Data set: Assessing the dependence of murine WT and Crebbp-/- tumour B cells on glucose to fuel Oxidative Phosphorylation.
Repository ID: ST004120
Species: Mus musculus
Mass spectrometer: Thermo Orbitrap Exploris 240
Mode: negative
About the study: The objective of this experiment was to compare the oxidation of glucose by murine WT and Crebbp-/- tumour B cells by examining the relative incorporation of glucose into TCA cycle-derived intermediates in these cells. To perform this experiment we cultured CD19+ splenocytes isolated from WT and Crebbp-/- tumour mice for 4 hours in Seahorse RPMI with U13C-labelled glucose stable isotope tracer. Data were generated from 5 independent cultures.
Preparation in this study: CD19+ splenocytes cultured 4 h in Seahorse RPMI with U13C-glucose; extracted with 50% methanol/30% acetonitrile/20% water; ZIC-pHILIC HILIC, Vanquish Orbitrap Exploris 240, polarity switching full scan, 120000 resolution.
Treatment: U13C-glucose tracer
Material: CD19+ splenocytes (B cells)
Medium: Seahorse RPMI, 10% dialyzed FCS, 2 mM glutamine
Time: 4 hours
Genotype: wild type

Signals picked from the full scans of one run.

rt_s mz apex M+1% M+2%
560 200.943 3.4e4 - -
560 73.030 4.8e5 - -
560 436.828 1.0e5 - -
560 185.118 4.7e4 - -
560 135.045 3.9e4 - -
560 212.093 3.6e4 - -
561 445.053 2.0e5 17 -
561 699.965 9.7e4 - -
561 677.780 7.2e4 - -
561 136.024 6.5e4 - -
561 124.122 3.6e4 - -
562 730.759 1.7e5 - -
562 768.756 7.3e4 - -
562 767.774 6.5e4 - -
562 414.886 6.3e4 - -
562 719.768 6.0e4 - -
562 620.809 5.4e4 - -
562 787.730 4.7e4 - -
563 89.043 3.6e5 - -
563 96.961 2.7e5 - -
563 526.824 2.7e5 - -
563 722.778 1.5e5 - -
563 826.772 6.1e4 - -
563 738.742 4.8e4 - -
563 173.082 4.1e4 - -
563 154.051 3.5e4 - -
564 178.884 6.2e5 - -
564 194.900 4.4e5 - -
564 198.893 2.3e5 - -
564 428.856 1.3e5 - -
564 165.021 7.7e4 - -
564 688.771 5.5e4 - -
564 629.135 5.4e4 - -
564 779.747 5.3e4 - -
564 166.016 4.4e4 - -
564 583.793 4.3e4 - -
564 226.108 3.5e4 - -
565 828.735 9.0e4 - -
565 744.760 8.6e4 - -
565 669.797 7.8e4 - -
